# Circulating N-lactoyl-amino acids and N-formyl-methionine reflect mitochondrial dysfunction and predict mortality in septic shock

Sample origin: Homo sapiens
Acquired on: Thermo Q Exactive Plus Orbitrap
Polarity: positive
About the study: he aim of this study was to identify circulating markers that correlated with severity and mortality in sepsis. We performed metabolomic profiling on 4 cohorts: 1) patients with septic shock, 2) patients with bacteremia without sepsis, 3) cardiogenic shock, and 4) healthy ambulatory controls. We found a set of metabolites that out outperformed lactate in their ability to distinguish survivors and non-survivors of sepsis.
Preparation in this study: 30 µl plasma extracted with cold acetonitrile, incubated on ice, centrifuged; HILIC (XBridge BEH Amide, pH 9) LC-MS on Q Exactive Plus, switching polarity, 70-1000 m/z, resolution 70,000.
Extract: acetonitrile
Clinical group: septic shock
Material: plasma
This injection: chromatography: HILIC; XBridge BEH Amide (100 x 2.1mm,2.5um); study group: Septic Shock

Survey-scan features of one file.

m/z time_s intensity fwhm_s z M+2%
399.127 387 1.2e5 7 - -
395.117 387 1.1e5 10 - -
301.038 387 1.0e5 6 - -
245.113 387 7.8e4 4 - -
213.048 387 5.9e4 5 - -
89.042 387 5.3e4 10 - -
323.020 387 5.2e4 5 - -
151.070 387 5.2e4 10 - -
275.072 387 5.0e4 5 - -
108.056 389 1.2e5 22 - -
250.892 389 8.6e4 7 - -
288.004 389 6.9e4 12 - -
184.920 389 6.6e4 9 - -
486.865 389 6.3e4 6 - -
290.884 389 4.0e4 6 - -
145.097 390 1.7e5 5 - -
342.017 390 1.4e5 5 - -
81.045 390 9.2e4 23 - -
375.099 390 5.4e4 11 - -
171.169 391 1.0e6 21 1 -
162.112 391 6.1e5 19 - -
346.020 391 5.9e5 6 1 -
135.096 391 1.9e5 13 - -
368.002 391 1.7e5 7 - -
132.077 391 1.6e5 16 - -
371.223 391 1.4e5 6 - -
365.203 391 1.0e5 7 - -
204.123 391 5.5e4 22 - -
320.034 392 5.1e5 8 1 -
102.055 392 4.0e5 4 - -
348.070 392 2.6e5 17 - -
371.187 392 2.2e5 13 - -
166.916 392 1.2e5 7 - -
305.146 392 1.1e5 5 - -
97.040 392 9.9e4 18 - -
497.094 392 9.4e4 5 - -
439.984 392 8.3e4 6 - -
98.071 392 7.9e4 22 - -
213.087 392 7.4e4 5 - -
176.067 392 7.1e4 5 - -
172.097 392 5.7e4 18 - -
109.076 392 4.9e4 19 - -
241.070 394 1.1e6 7 2 -
382.837 394 1.1e6 6 - -
137.983 394 1.0e6 5 - -
84.044 394 8.7e5 15 1 -
183.965 394 6.7e5 5 - -
133.028 394 5.3e5 4 - -
257.932 394 5.2e5 4 - -
364.171 394 4.6e5 5 - -
240.906 394 4.1e5 4 - -
435.017 394 4.0e5 6 1 17
502.786 394 3.9e5 5 - -
161.128 394 3.4e5 25 - -
404.819 394 3.3e5 7 - -
330.599 394 3.1e5 6 2 -
264.884 394 2.9e5 6 - -
413.034 394 2.8e5 5 - -
144.934 394 2.7e5 6 - -
286.104 394 2.3e5 7 - -
157.061 394 2.1e5 19 - -
456.998 394 2.1e5 7 1 20
217.082 394 2.0e5 5 - -
278.862 394 2.0e5 5 - -
114.055 394 1.9e5 5 - -
205.082 394 1.9e5 5 - -
158.912 394 1.8e5 6 - -
337.142 394 1.6e5 10 - -
144.982 394 1.6e5 12 - -
88.039 394 1.5e5 6 - -
263.124 394 1.4e5 6 - -
192.050 394 1.4e5 6 - -
203.103 394 1.2e5 6 - -
171.076 394 1.1e5 19 - -
123.055 394 1.1e5 10 - -
554.966 394 1.0e5 4 - -
279.119 394 1.0e5 6 - -
106.050 394 9.5e4 19 - -
146.045 394 9.1e4 6 - -
128.071 394 9.0e4 21 - -
149.056 394 8.6e4 10 - -
152.071 394 7.8e4 23 - -
250.988 394 7.5e4 6 - -
576.947 394 7.3e4 6 - -
115.050 394 7.0e4 21 - -
311.124 394 6.9e4 7 - -
148.073 394 6.4e4 6 - -
87.055 394 6.0e4 21 - -
116.107 394 4.6e4 22 - -
175.108 394 4.4e4 9 - -
275.095 394 4.3e4 7 - -
266.106 394 4.1e4 11 - -
284.870 395 6.2e5 7 - -
75.055 395 3.7e5 19 - -
317.056 395 2.6e5 22 1 -
313.143 395 2.3e5 24 1 -
194.118 395 2.1e5 19 - -
622.736 395 2.0e5 5 - -
84.081 395 1.3e5 23 - -
398.811 395 1.1e5 5 - -
